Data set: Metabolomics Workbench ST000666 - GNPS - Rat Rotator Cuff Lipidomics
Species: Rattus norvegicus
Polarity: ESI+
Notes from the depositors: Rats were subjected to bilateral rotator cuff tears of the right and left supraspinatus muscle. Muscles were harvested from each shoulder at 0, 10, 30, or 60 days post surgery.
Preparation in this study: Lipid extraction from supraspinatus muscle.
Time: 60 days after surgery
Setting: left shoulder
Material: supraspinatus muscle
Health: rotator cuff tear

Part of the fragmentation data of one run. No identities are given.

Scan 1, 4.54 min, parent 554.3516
[217.017 474]  [321.314 22]  [374.271 34]  [376.289 204]  [392.285 92]
[394.297 702]  [435.347 45]  [436.309 999]  [554.349 80]

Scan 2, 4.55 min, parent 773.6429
[184.073 999]  [185.075 134]  [217.019 117]  [269.003 207]  [311.015 209]
[394.297 192]  [436.309 885]  [570.314 935]  [630.333 433]  [773.645 111]

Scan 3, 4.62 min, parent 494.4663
[59.063 786]  [137.059 23]  [391.976 39]  [436.299 241]  [494.463 999]

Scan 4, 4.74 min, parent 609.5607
[59.063 111]  [195.036 24]  [272.233 199]  [415.205 140]  [433.407 40]
[507.329 24]  [533.503 122]  [591.411 21]  [591.461 16]  [609.568 999]

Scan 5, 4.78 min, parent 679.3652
[59.063 75]  [419.317 41]  [453.117 31]  [509.185 135]  [565.245 87]
[621.039 22]  [621.308 502]  [638.335 68]  [638.418 21]  [679.362 999]

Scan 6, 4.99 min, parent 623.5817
[286.247 34]  [289.290 62]  [307.301 110]  [371.053 54]  [385.345 34]
[409.344 35]  [417.373 90]  [427.356 88]  [445.367 999]  [623.580 162]

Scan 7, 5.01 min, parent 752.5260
[177.089 12]  [184.072 297]  [399.361 13]  [403.357 27]  [417.373 16]
[427.353 16]  [445.365 86]  [463.378 109]  [611.497 13]  [752.523 999]

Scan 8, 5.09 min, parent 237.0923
[88.937 37]  [116.968 519]  [134.978 47]  [152.989 27]  [195.036 999]

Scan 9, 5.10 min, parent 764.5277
[184.073 156]  [195.036 358]  [237.082 210]  [375.255 38]  [383.260 20]
[401.266 20]  [579.527 24]  [623.502 141]  [746.511 61]  [764.521 999]

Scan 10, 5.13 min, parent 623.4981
[184.073 92]  [371.054 174]  [590.457 72]  [608.464 990]  [623.502 999]

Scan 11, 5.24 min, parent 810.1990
[184.073 65]  [557.166 31]  [616.176 999]  [623.505 22]  [624.506 89]
[625.512 50]  [790.541 58]  [796.547 934]  [810.206 893]

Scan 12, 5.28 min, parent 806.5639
[184.072 121]  [313.273 20]  [599.503 312]  [621.484 17]  [623.501 75]
[665.513 172]  [784.516 243]  [784.581 101]  [788.552 28]  [806.559 999]

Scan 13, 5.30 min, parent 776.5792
[146.980 26]  [184.073 346]  [571.470 34]  [593.453 141]  [678.506 266]
[716.456 23]  [716.523 360]  [717.448 156]  [774.059 13]  [776.577 999]

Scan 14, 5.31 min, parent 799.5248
[184.073 183]  [217.018 32]  [411.045 57]  [605.075 21]  [778.540 999]

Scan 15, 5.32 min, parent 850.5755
[184.073 116]  [637.488 39]  [667.469 233]  [761.478 38]  [778.538 191]
[791.459 207]  [799.559 235]  [820.549 999]  [832.588 52]

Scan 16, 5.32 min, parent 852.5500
[184.073 176]  [575.503 44]  [667.469 84]  [791.463 72]  [799.566 23]
[820.547 92]  [832.580 22]  [834.608 25]  [850.533 585]  [852.553 999]

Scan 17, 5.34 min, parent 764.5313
[184.073 170]  [575.504 406]  [623.506 24]  [747.518 37]  [754.539 999]
[764.531 157]

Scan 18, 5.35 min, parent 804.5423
[184.073 204]  [575.503 562]  [623.484 14]  [663.501 11]  [746.518 21]
[747.516 46]  [754.542 386]  [764.528 183]  [786.604 12]  [804.552 999]

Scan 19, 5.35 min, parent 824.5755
[184.073 191]  [575.503 135]  [639.523 26]  [651.537 20]  [754.539 114]
[764.533 69]  [766.535 43]  [804.552 999]  [806.544 36]  [824.574 894]

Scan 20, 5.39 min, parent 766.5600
[184.073 170]  [341.305 26]  [575.504 999]  [576.508 95]  [577.510 393]
[625.520 92]  [749.524 46]

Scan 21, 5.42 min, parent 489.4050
[59.063 116]  [429.373 184]  [469.365 999]  [489.405 290]

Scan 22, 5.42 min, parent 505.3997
[59.063 105]  [429.374 201]  [469.364 999]  [489.406 387]  [505.394 32]

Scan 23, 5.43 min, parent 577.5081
[411.356 23]  [429.373 197]  [431.351 58]  [469.365 999]  [489.371 39]
[489.406 463]  [505.390 38]  [505.409 35]  [505.449 35]  [577.512 689]

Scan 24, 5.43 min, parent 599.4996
[313.270 41]  [429.328 59]  [429.374 166]  [469.366 999]  [489.406 456]
[505.398 71]  [577.359 90]  [577.396 61]  [577.514 956]  [599.506 425]

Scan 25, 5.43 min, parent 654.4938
[313.275 102]  [429.370 180]  [461.432 362]  [469.365 792]  [489.400 288]
[505.396 76]  [577.510 999]  [577.550 70]  [599.504 527]  [654.487 108]

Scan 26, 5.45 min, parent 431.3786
[163.111 24]  [164.113 25]  [165.090 145]  [166.093 138]  [167.069 28]
[167.096 66]  [192.110 20]  [195.035 219]  [237.082 301]  [431.378 999]

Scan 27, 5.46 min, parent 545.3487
[149.023 98]  [195.035 156]  [237.083 132]  [403.346 39]  [429.372 188]
[431.377 999]  [447.348 86]  [447.382 274]  [527.339 56]  [545.350 204]

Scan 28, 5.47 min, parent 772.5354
[184.072 350]  [277.219 26]  [617.513 150]  [689.559 723]  [758.495 24]
[758.564 999]  [772.544 497]

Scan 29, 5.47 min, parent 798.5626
[184.073 225]  [310.273 74]  [385.273 574]  [603.528 37]  [607.510 29]
[626.517 48]  [651.535 36]  [778.538 848]  [792.522 933]  [798.563 999]

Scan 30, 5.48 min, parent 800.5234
[184.072 197]  [385.274 118]  [617.453 81]  [626.524 49]  [741.452 94]
[742.537 82]  [778.536 360]  [792.519 450]  [798.565 788]  [800.531 999]

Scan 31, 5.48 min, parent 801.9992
[184.072 235]  [385.272 102]  [617.456 310]  [626.526 61]  [741.443 315]
[742.542 207]  [743.542 112]  [778.538 285]  [792.520 452]  [798.561 999]

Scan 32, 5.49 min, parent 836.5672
[184.073 305]  [185.076 34]  [651.533 252]  [778.537 459]  [805.558 999]

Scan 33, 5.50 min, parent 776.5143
[184.073 378]  [371.101 23]  [593.453 54]  [717.446 55]  [754.539 999]
[776.521 547]

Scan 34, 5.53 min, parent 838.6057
[184.072 159]  [643.468 93]  [653.539 21]  [767.463 73]  [780.554 999]
[808.585 25]  [826.537 384]  [838.604 220]

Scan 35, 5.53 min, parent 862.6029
[184.073 144]  [780.553 300]  [804.553 999]  [826.538 23]  [838.603 77]
[862.606 219]

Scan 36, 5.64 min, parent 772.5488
[184.073 92]  [337.278 25]  [577.515 26]  [621.488 999]  [752.519 60]
[758.567 107]  [762.507 601]  [772.549 342]

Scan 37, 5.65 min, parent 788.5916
[184.072 184]  [621.487 222]  [647.502 191]  [730.537 999]  [758.570 30]
[762.506 162]  [772.547 175]  [788.588 241]

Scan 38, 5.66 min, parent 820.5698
[184.072 177]  [185.075 46]  [621.487 71]  [762.504 96]  [792.550 116]
[798.558 34]  [806.558 36]  [807.567 999]  [820.568 486]

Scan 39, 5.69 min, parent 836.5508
[184.073 319]  [651.535 332]  [695.505 999]  [780.556 382]

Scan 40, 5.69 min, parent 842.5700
[184.073 88]  [651.536 326]  [695.506 997]  [780.558 45]  [784.568 54]
[836.526 999]  [842.568 491]

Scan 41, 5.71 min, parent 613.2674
[149.096 140]  [165.090 188]  [177.089 151]  [191.145 150]  [239.235 105]
[359.290 128]  [429.371 876]  [483.419 458]  [489.391 999]  [613.276 742]

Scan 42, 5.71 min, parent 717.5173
[184.072 999]  [429.374 58]  [489.395 71]  [574.476 24]  [600.501 20]
[613.265 124]  [613.520 47]  [699.592 43]  [715.516 26]  [715.575 495]

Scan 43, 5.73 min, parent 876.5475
[184.073 70]  [627.539 62]  [639.536 403]  [693.486 84]  [802.533 115]
[802.589 44]  [817.479 56]  [818.570 999]  [824.560 398]  [876.548 478]

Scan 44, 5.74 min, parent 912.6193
[184.072 25]  [341.304 33]  [342.308 21]  [651.535 170]  [652.538 999]
[718.535 38]  [818.570 65]  [824.556 22]  [854.568 167]  [876.551 64]

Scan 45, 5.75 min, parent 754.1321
[184.072 161]  [239.233 29]  [547.469 616]  [551.299 21]  [551.504 999]
[573.477 38]  [688.453 24]  [688.492 348]

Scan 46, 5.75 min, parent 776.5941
[184.072 514]  [392.291 58]  [547.473 799]  [551.352 62]  [551.501 999]
[635.501 278]  [688.495 336]  [688.527 62]  [718.538 872]  [754.539 588]

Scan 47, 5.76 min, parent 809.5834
[184.074 558]  [185.076 34]  [186.078 21]  [806.570 999]  [809.580 573]

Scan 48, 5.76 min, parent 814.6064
[184.074 142]  [673.510 32]  [756.554 999]  [806.571 109]  [809.580 138]
[814.604 205]

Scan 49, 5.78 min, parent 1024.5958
[184.073 89]  [651.534 423]  [830.570 999]  [880.585 73]  [911.563 61]
[928.563 108]  [1024.599 229]

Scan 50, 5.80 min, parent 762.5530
[184.072 323]  [577.518 156]  [621.487 562]  [703.574 30]  [704.576 110]
[718.538 999]

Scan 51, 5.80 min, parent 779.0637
[184.072 143]  [577.519 271]  [595.471 28]  [621.487 999]  [703.572 24]
[704.578 152]  [718.539 690]  [719.458 28]  [762.506 918]  [762.592 68]

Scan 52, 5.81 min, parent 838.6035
[184.072 137]  [651.533 129]  [652.538 228]  [653.540 978]  [780.553 999]
[792.555 91]

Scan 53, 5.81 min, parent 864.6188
[184.073 135]  [604.540 22]  [652.541 31]  [653.541 144]  [780.551 106]
[806.570 999]  [838.553 26]  [852.553 98]  [864.614 201]

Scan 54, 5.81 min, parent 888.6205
[184.072 101]  [341.305 58]  [342.308 47]  [627.533 183]  [628.538 999]
[653.543 26]  [806.570 472]  [830.570 552]  [852.553 20]  [864.601 102]

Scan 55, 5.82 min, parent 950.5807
[184.072 154]  [627.532 28]  [628.536 167]  [651.534 108]  [756.553 999]
[806.576 22]  [830.571 128]  [888.576 30]  [911.556 103]  [950.578 318]

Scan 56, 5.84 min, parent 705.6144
[184.073 999]  [185.076 343]  [186.077 146]  [577.520 181]  [687.568 46]
[703.345 34]

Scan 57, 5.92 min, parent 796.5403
[184.074 389]  [385.274 21]  [526.294 27]  [780.554 999]

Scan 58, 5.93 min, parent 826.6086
[184.073 487]  [185.075 42]  [616.175 50]  [627.535 291]  [669.484 126]
[767.459 51]  [768.553 999]  [806.564 865]  [810.506 389]  [810.581 869]

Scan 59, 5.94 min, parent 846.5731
[184.074 374]  [647.502 198]  [788.521 233]  [832.586 999]  [846.577 275]

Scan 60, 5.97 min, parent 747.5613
[184.073 446]  [185.076 65]  [186.077 67]  [385.275 10]  [711.580 14]
[729.590 464]  [747.562 999]

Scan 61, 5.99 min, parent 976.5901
[184.073 130]  [653.549 883]  [780.553 135]  [782.569 999]  [838.554 296]
[976.597 273]

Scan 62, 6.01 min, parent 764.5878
[184.074 46]  [337.274 149]  [623.502 999]  [706.538 101]

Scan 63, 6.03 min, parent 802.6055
[184.073 436]  [603.531 37]  [619.469 30]  [647.501 114]  [743.467 25]
[744.553 999]  [794.569 711]

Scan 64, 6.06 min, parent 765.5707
[184.073 104]  [337.272 32]  [338.275 25]  [339.289 21]  [599.503 123]
[623.502 99]  [624.506 999]  [757.557 524]

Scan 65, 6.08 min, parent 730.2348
[184.073 999]  [185.076 38]

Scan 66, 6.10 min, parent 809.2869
[184.074 999]  [185.076 262]  [186.078 130]  [635.501 35]  [734.563 23]
[776.558 149]  [806.020 22]  [807.019 29]

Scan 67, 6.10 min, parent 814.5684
[184.073 353]  [185.077 55]  [186.078 32]  [629.549 477]  [673.518 252]
[808.576 444]  [809.582 693]  [814.566 999]

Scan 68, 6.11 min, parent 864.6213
[184.073 134]  [629.550 39]  [673.519 21]  [806.568 999]  [814.567 78]
[864.623 135]

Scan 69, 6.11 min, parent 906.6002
[184.073 119]  [629.548 209]  [806.568 999]  [864.620 79]  [889.584 20]
[906.589 20]

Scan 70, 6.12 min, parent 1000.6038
[184.073 88]  [629.550 103]  [806.568 999]  [906.548 40]  [1000.600 169]

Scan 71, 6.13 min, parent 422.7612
[86.096 27]  [163.015 67]  [163.023 21]  [184.070 40]  [191.035 23]
[295.195 35]  [367.194 999]  [419.254 110]

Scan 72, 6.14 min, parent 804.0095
[184.073 765]  [699.578 24]  [717.591 999]  [782.569 26]  [783.570 31]

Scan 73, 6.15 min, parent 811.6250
[184.073 999]  [496.337 22]  [623.495 20]  [806.569 819]

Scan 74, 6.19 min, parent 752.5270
[184.072 300]  [611.503 108]  [720.551 999]

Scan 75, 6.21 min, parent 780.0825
[184.071 101]  [575.499 999]  [716.522 175]  [758.569 80]  [759.569 68]
[760.575 30]

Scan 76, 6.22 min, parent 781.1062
[146.981 33]  [184.072 190]  [575.502 999]  [597.478 143]  [716.523 238]
[721.481 134]  [758.564 163]  [759.570 167]  [760.582 40]  [779.562 86]

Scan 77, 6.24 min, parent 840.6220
[184.072 229]  [185.076 22]  [645.482 26]  [655.554 67]  [699.531 26]
[782.568 999]  [785.578 249]  [786.505 62]  [786.582 902]  [840.622 127]

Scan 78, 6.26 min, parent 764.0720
[184.073 60]  [185.075 22]  [186.077 20]  [621.526 21]  [623.500 999]
[756.547 32]  [757.551 21]  [758.571 55]

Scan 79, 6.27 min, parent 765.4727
[623.502 178]  [624.504 999]

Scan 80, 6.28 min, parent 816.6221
[184.073 143]  [385.273 41]  [624.507 31]  [758.567 999]  [772.527 151]
[816.618 160]

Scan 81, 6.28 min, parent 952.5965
[184.072 106]  [758.568 999]  [816.614 57]  [952.596 130]

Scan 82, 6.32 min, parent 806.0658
[184.074 999]  [185.078 24]  [522.352 32]  [601.523 25]  [747.568 31]
[784.583 548]

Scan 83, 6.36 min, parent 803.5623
[184.073 122]  [746.571 21]  [770.567 132]  [796.582 999]

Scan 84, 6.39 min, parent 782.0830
[184.074 303]  [185.077 41]  [359.259 109]  [361.274 39]  [385.274 20]
[388.261 28]  [390.278 60]  [607.508 55]  [747.573 36]  [748.571 999]

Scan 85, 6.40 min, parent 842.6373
[184.074 134]  [655.564 114]  [657.573 29]  [782.565 48]  [784.584 999]
[840.574 65]  [842.633 160]

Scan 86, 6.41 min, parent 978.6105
[184.073 104]  [784.585 999]  [842.576 25]  [842.636 37]  [978.613 138]

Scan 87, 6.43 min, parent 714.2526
[337.275 66]  [523.481 27]  [545.481 34]  [575.503 549]  [599.499 205]
[605.551 999]  [686.507 81]  [686.555 31]

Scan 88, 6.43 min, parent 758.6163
[86.098 25]  [125.000 21]  [184.073 999]  [496.338 40]  [575.504 22]
[749.538 72]  [756.169 121]

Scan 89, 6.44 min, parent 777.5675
[184.073 146]  [387.290 163]  [388.260 65]  [605.546 47]  [633.526 62]
[761.576 252]  [773.585 53]  [774.522 76]  [774.587 999]  [777.560 128]

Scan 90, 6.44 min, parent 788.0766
[184.073 999]  [185.076 367]  [186.077 252]  [387.292 56]  [605.547 63]
[636.536 85]  [761.578 152]  [774.587 772]  [777.562 158]  [785.103 46]

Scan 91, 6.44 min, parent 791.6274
[184.073 999]  [185.076 246]  [550.327 35]  [551.331 63]  [606.552 80]
[649.517 73]  [650.520 738]  [787.594 195]  [789.075 90]

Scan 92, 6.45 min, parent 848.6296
[184.073 427]  [790.572 451]  [834.599 999]

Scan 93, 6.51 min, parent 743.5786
[184.074 100]  [601.519 499]  [602.521 999]

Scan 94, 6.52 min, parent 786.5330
[184.074 999]  [185.077 193]  [186.078 68]  [772.584 589]  [784.103 45]

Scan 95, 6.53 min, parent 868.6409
[184.074 344]  [675.533 33]  [758.579 45]  [786.479 84]  [810.597 716]
[816.587 831]  [846.601 310]  [860.615 999]  [868.647 87]

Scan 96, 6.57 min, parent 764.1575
[145.100 23]  [266.284 222]  [279.268 102]  [284.295 27]  [354.278 34]
[364.261 429]  [385.273 999]  [420.289 21]  [438.298 29]  [607.507 64]

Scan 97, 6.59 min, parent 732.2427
[184.073 999]  [185.076 57]  [311.259 62]  [364.261 29]  [385.272 31]
[508.282 52]  [526.295 26]  [674.509 108]

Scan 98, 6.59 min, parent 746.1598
[184.073 852]  [185.077 68]  [508.286 23]  [591.523 25]  [674.521 35]
[713.607 25]  [731.604 891]  [732.607 999]

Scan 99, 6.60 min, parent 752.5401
[184.073 142]  [387.281 85]  [388.280 70]  [583.504 65]  [610.522 76]
[611.527 319]  [731.606 411]  [732.607 462]  [745.585 86]  [752.543 999]

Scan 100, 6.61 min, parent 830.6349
[184.073 554]  [772.581 234]  [810.598 999]  [830.634 40]
